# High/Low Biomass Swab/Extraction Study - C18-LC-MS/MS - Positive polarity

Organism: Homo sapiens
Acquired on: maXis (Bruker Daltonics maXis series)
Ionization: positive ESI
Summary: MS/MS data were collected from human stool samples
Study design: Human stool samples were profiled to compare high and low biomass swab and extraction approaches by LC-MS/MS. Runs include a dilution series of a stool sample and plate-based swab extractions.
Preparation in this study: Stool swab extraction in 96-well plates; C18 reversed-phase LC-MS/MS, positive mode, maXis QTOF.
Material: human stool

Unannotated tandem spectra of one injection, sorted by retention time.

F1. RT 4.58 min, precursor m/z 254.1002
BEGIN PEAKS
95.086 [33%]
99.992 [29%]
141.027 [30%]
163.082 [34%]
172.094 [100%]
207.133 [34%]
214.002 [30%]
220.933 [31%]
237.017 [34%]
254.096 [80%]
END PEAKS

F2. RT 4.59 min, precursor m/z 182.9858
BEGIN PEAKS
97.969 [88%]
98.973 [60%]
101.950 [41%]
108.084 [43%]
131.166 [40%]
141.961 [90%]
155.071 [44%]
159.941 [43%]
159.968 [100%]
165.086 [40%]
END PEAKS

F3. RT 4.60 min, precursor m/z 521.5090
BEGIN PEAKS
206.096 [70%]
229.920 [52%]
297.292 [79%]
358.440 [53%]
389.464 [53%]
480.235 [57%]
480.898 [56%]
498.988 [63%]
500.922 [58%]
507.482 [100%]
END PEAKS

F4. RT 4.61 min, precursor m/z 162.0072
BEGIN PEAKS
103.045 [47%]
105.037 [55%]
120.964 [53%]
127.980 [55%]
139.983 [80%]
140.058 [44%]
143.103 [60%]
143.991 [59%]
150.066 [71%]
162.007 [100%]
END PEAKS

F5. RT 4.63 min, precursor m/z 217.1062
BEGIN PEAKS
97.103 [22%]
105.035 [36%]
119.113 [21%]
127.037 [17%]
157.964 [18%]
167.036 [17%]
186.046 [15%]
195.044 [34%]
204.057 [15%]
217.103 [100%]
END PEAKS

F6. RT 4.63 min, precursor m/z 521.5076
BEGIN PEAKS
179.009 [34%]
208.058 [33%]
213.101 [42%]
253.973 [42%]
284.824 [40%]
377.063 [34%]
424.470 [38%]
480.497 [34%]
498.447 [41%]
498.491 [100%]
END PEAKS

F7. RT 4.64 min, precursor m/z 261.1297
BEGIN PEAKS
136.006 [16%]
149.959 [19%]
160.997 [20%]
192.049 [16%]
220.026 [33%]
221.007 [17%]
241.071 [20%]
243.082 [26%]
244.177 [19%]
261.130 [100%]
END PEAKS

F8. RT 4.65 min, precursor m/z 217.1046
BEGIN PEAKS
97.990 [9%]
105.035 [10%]
131.976 [11%]
137.130 [9%]
179.017 [9%]
185.090 [14%]
185.120 [12%]
193.001 [9%]
214.107 [24%]
217.105 [100%]
END PEAKS

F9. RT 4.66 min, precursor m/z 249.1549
BEGIN PEAKS
105.030 [17%]
136.075 [100%]
143.086 [20%]
166.944 [22%]
174.978 [18%]
208.007 [20%]
211.930 [25%]
213.043 [22%]
220.003 [22%]
227.062 [24%]
END PEAKS

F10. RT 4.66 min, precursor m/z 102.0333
BEGIN PEAKS
79.018 [100%]
84.958 [30%]
88.024 [89%]
97.026 [29%]
END PEAKS

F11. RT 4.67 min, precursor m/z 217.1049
BEGIN PEAKS
105.033 [14%]
112.988 [12%]
135.985 [12%]
158.076 [11%]
177.020 [14%]
180.016 [12%]
186.082 [12%]
201.001 [11%]
205.067 [14%]
217.105 [100%]
END PEAKS

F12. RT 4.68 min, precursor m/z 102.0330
BEGIN PEAKS
79.017 [49%]
79.920 [8%]
84.961 [10%]
88.023 [100%]
89.024 [14%]
97.027 [13%]
98.032 [12%]
100.036 [15%]
END PEAKS

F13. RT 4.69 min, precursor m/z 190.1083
BEGIN PEAKS
87.039 [54%]
111.088 [49%]
130.086 [83%]
132.092 [64%]
145.103 [51%]
149.952 [66%]
162.993 [61%]
167.978 [100%]
184.123 [59%]
190.106 [50%]
END PEAKS

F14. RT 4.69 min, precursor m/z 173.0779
BEGIN PEAKS
90.901 [37%]
114.091 [100%]
115.098 [36%]
131.926 [51%]
132.001 [38%]
135.043 [38%]
139.015 [34%]
150.012 [67%]
157.113 [33%]
173.077 [28%]
END PEAKS

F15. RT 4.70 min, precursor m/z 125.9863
BEGIN PEAKS
82.024 [14%]
84.960 [100%]
93.015 [28%]
97.036 [25%]
102.970 [24%]
114.975 [29%]
115.045 [64%]
120.982 [16%]
124.051 [63%]
125.983 [44%]
END PEAKS

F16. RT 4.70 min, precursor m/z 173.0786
BEGIN PEAKS
114.090 [100%]
128.142 [42%]
131.926 [61%]
137.955 [39%]
143.994 [47%]
148.109 [38%]
150.013 [62%]
155.966 [42%]
156.961 [40%]
160.986 [45%]
END PEAKS

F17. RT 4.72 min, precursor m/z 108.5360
BEGIN PEAKS
77.998 [36%]
86.004 [42%]
87.006 [100%]
97.029 [47%]
98.018 [32%]
100.028 [32%]
105.049 [17%]
105.900 [23%]
106.027 [34%]
106.048 [25%]
END PEAKS

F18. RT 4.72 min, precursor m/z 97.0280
BEGIN PEAKS
77.998 [100%]
79.016 [68%]
87.947 [82%]
END PEAKS

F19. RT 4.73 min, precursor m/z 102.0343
BEGIN PEAKS
79.018 [61%]
82.020 [15%]
84.961 [13%]
88.023 [100%]
89.020 [12%]
91.029 [17%]
97.028 [13%]
100.030 [14%]
END PEAKS

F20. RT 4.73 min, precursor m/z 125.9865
BEGIN PEAKS
84.057 [31%]
84.960 [100%]
90.948 [42%]
94.045 [35%]
98.028 [48%]
115.024 [38%]
115.049 [25%]
124.050 [35%]
124.103 [7%]
124.145 [12%]
END PEAKS

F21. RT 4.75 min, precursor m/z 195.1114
BEGIN PEAKS
97.992 [39%]
110.059 [38%]
112.990 [34%]
115.054 [36%]
134.092 [33%]
136.071 [100%]
136.092 [35%]
144.997 [33%]
172.103 [47%]
179.025 [33%]
END PEAKS

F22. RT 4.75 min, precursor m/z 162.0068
BEGIN PEAKS
125.024 [38%]
133.991 [62%]
134.095 [44%]
139.980 [52%]
140.049 [39%]
142.972 [41%]
143.995 [100%]
145.069 [47%]
155.996 [50%]
157.030 [38%]
END PEAKS

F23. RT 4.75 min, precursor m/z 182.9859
BEGIN PEAKS
85.027 [37%]
96.934 [44%]
97.968 [59%]
116.004 [40%]
121.098 [36%]
125.061 [48%]
141.053 [34%]
141.959 [100%]
170.048 [40%]
180.032 [34%]
END PEAKS

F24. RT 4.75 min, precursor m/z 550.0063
BEGIN PEAKS
115.957 [50%]
313.189 [49%]
395.486 [49%]
395.977 [47%]
519.015 [50%]
526.990 [100%]
527.494 [53%]
528.128 [74%]
531.505 [61%]
540.559 [49%]
END PEAKS

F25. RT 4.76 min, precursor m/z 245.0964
BEGIN PEAKS
149.055 [58%]
157.043 [72%]
172.099 [100%]
183.027 [59%]
186.124 [78%]
188.919 [79%]
192.146 [90%]
202.869 [58%]
208.144 [61%]
222.125 [64%]
END PEAKS

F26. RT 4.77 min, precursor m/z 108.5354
BEGIN PEAKS
96.005 [90%]
97.034 [97%]
97.862 [20%]
98.012 [93%]
106.031 [100%]
END PEAKS

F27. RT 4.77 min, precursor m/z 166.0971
BEGIN PEAKS
84.958 [94%]
97.996 [38%]
124.088 [100%]
125.988 [99%]
143.997 [77%]
148.027 [43%]
148.090 [31%]
163.029 [46%]
164.033 [43%]
166.097 [62%]
END PEAKS

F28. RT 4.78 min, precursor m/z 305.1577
BEGIN PEAKS
99.046 [49%]
126.030 [29%]
136.070 [33%]
177.115 [28%]
189.041 [33%]
197.980 [31%]
207.078 [30%]
232.921 [34%]
301.679 [32%]
305.157 [100%]
END PEAKS

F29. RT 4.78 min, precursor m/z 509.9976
BEGIN PEAKS
95.091 [87%]
317.854 [97%]
343.033 [75%]
352.148 [85%]
384.926 [74%]
395.988 [74%]
408.915 [90%]
425.860 [72%]
440.913 [100%]
454.983 [75%]
END PEAKS

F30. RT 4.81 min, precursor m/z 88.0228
BEGIN PEAKS
88.028 [100%]
88.044 [36%]
END PEAKS

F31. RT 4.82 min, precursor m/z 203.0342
BEGIN PEAKS
105.035 [24%]
115.032 [29%]
115.984 [27%]
139.044 [24%]
142.929 [24%]
143.997 [100%]
144.099 [26%]
180.015 [46%]
189.986 [26%]
192.135 [28%]
END PEAKS

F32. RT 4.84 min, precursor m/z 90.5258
BEGIN PEAKS
76.514 [14%]
78.824 [14%]
79.019 [67%]
80.018 [24%]
80.533 [15%]
85.520 [18%]
85.532 [18%]
88.023 [100%]
88.524 [21%]
90.527 [33%]
END PEAKS

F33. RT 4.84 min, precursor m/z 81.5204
BEGIN PEAKS
79.019 [100%]
END PEAKS

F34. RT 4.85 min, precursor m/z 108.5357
BEGIN PEAKS
78.001 [94%]
81.941 [100%]
87.006 [86%]
91.056 [73%]
END PEAKS

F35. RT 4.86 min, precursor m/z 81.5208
BEGIN PEAKS
78.891 [35%]
79.004 [43%]
79.017 [100%]
79.071 [11%]
END PEAKS

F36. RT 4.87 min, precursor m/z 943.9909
BEGIN PEAKS
173.074 [22%]
336.970 [21%]
498.501 [23%]
531.253 [23%]
651.206 [21%]
663.552 [24%]
763.999 [23%]
855.380 [26%]
937.439 [22%]
943.989 [100%]
END PEAKS

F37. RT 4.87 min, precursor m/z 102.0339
BEGIN PEAKS
78.930 [18%]
79.018 [100%]
79.073 [8%]
88.022 [35%]
97.027 [24%]
END PEAKS

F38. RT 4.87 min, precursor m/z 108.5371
BEGIN PEAKS
78.024 [97%]
87.006 [100%]
94.063 [63%]
97.025 [81%]
98.015 [81%]
106.033 [96%]
END PEAKS

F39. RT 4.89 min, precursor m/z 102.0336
BEGIN PEAKS
79.018 [60%]
79.101 [4%]
80.036 [9%]
82.024 [5%]
85.029 [5%]
88.023 [100%]
91.026 [8%]
97.029 [19%]
99.028 [5%]
100.031 [10%]
END PEAKS

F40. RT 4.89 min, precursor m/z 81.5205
BEGIN PEAKS
79.014 [100%]
END PEAKS

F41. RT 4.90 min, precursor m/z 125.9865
BEGIN PEAKS
84.959 [97%]
110.972 [72%]
114.094 [58%]
115.047 [100%]
END PEAKS

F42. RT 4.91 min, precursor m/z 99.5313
BEGIN PEAKS
77.998 [37%]
79.013 [23%]
88.021 [52%]
96.013 [49%]
97.028 [100%]
97.994 [34%]
END PEAKS

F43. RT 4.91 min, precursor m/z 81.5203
BEGIN PEAKS
75.012 [23%]
79.017 [100%]
END PEAKS

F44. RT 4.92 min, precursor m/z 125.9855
BEGIN PEAKS
84.961 [100%]
84.994 [15%]
90.116 [39%]
97.034 [57%]
102.989 [64%]
111.997 [61%]
116.082 [29%]
123.033 [15%]
124.051 [72%]
125.985 [41%]
END PEAKS

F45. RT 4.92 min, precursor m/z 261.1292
BEGIN PEAKS
128.859 [28%]
154.999 [27%]
162.012 [24%]
164.979 [23%]
186.109 [27%]
202.993 [27%]
203.031 [22%]
221.010 [24%]
239.029 [24%]
261.129 [100%]
END PEAKS

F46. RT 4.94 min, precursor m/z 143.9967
BEGIN PEAKS
84.960 [91%]
97.992 [25%]
101.978 [36%]
113.036 [30%]
121.966 [28%]
122.024 [23%]
125.959 [27%]
131.961 [33%]
143.998 [100%]
END PEAKS

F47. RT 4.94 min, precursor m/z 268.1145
BEGIN PEAKS
153.087 [70%]
171.128 [67%]
172.097 [93%]
186.113 [100%]
203.056 [52%]
208.084 [70%]
217.117 [59%]
229.140 [55%]
259.033 [64%]
268.112 [56%]
END PEAKS

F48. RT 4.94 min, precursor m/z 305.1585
BEGIN PEAKS
171.056 [34%]
188.007 [41%]
191.026 [35%]
220.074 [34%]
243.206 [35%]
245.070 [35%]
270.033 [37%]
283.119 [46%]
289.206 [30%]
305.161 [100%]
END PEAKS

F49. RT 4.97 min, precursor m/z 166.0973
BEGIN PEAKS
84.960 [82%]
86.971 [27%]
102.972 [65%]
124.091 [41%]
125.085 [38%]
125.989 [100%]
141.983 [38%]
144.022 [44%]
145.024 [39%]
166.095 [95%]
END PEAKS

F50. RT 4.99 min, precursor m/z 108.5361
BEGIN PEAKS
86.006 [69%]
87.007 [93%]
96.007 [100%]
97.992 [52%]
99.016 [71%]
END PEAKS

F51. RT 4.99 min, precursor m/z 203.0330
BEGIN PEAKS
97.993 [54%]
125.984 [60%]
143.994 [100%]
144.990 [51%]
157.020 [56%]
160.976 [62%]
161.108 [55%]
175.131 [59%]
179.121 [56%]
180.032 [48%]
END PEAKS

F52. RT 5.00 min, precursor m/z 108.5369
BEGIN PEAKS
82.011 [100%]
95.033 [95%]
97.994 [98%]
98.018 [84%]
END PEAKS

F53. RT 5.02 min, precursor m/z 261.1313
BEGIN PEAKS
101.059 [15%]
196.868 [14%]
203.032 [28%]
204.028 [14%]
212.087 [17%]
213.964 [13%]
215.094 [17%]
221.048 [13%]
235.059 [16%]
261.132 [100%]
END PEAKS

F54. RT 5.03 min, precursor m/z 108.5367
BEGIN PEAKS
86.017 [100%]
87.004 [67%]
95.031 [63%]
97.992 [63%]
106.035 [93%]
END PEAKS

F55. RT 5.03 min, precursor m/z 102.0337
BEGIN PEAKS
79.017 [68%]
88.023 [100%]
91.001 [9%]
91.029 [17%]
97.028 [44%]
END PEAKS

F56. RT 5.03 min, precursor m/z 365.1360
BEGIN PEAKS
131.000 [17%]
172.102 [21%]
254.099 [20%]
303.959 [20%]
322.169 [17%]
323.015 [18%]
332.836 [19%]
341.235 [22%]
343.744 [18%]
365.132 [100%]
END PEAKS

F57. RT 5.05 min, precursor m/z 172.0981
BEGIN PEAKS
87.039 [60%]
114.091 [80%]
125.989 [67%]
126.967 [58%]
132.003 [52%]
143.991 [62%]
154.033 [56%]
154.969 [77%]
162.006 [64%]
172.102 [100%]
END PEAKS

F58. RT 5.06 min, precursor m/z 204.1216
BEGIN PEAKS
97.991 [41%]
98.991 [39%]
111.117 [48%]
143.997 [67%]
145.001 [46%]
162.009 [40%]
174.962 [54%]
179.965 [50%]
180.024 [52%]
204.123 [100%]
END PEAKS

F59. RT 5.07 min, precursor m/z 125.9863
BEGIN PEAKS
79.034 [60%]
84.962 [61%]
87.951 [17%]
99.088 [42%]
107.952 [50%]
110.974 [45%]
115.043 [48%]
124.052 [100%]
END PEAKS

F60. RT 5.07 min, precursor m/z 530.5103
BEGIN PEAKS
226.946 [68%]
243.960 [64%]
248.832 [64%]
293.217 [64%]
320.006 [66%]
436.939 [61%]
464.104 [74%]
501.305 [66%]
519.007 [100%]
523.946 [60%]
END PEAKS
